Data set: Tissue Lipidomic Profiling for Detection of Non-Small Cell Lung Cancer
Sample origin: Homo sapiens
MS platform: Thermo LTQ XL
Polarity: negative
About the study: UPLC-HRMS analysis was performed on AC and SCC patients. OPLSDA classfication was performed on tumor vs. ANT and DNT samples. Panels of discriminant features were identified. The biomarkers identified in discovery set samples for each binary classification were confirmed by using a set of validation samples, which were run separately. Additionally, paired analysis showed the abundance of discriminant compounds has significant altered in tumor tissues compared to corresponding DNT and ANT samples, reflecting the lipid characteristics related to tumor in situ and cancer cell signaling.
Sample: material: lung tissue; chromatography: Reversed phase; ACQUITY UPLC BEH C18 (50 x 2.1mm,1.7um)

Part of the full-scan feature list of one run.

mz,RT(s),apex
784.957,558,3.4e4
133.998,559,5.0e5
799.548,559,7.0e4
857.518,559,6.2e4
139.013,559,4.0e4
149.045,559,3.9e4
228.159,559,2.9e4
165.040,559,2.6e4
849.548,560,5.9e4
769.503,560,4.2e4
898.585,560,4.1e4
164.034,560,2.9e4
123.018,560,2.9e4
844.607,561,2.8e5
207.050,561,5.1e4
145.085,561,4.1e4
135.969,561,3.2e4
136.998,563,1.8e5
111.007,563,5.3e4
163.024,563,3.4e4
199.096,563,3.0e4
177.004,564,6.3e4
142.049,564,5.7e4
573.484,564,5.6e4
885.630,564,5.0e4
184.014,564,4.8e4
368.267,564,3.0e4
228.015,565,6.7e4
182.018,565,5.9e4
458.421,565,5.7e4
194.010,565,4.8e4
201.112,565,4.6e4
884.535,565,4.4e4
152.034,565,3.0e4
755.566,566,8.5e4
236.104,566,6.0e4
666.059,566,5.2e4
159.030,566,4.7e4
135.001,566,4.6e4
338.197,566,3.2e4
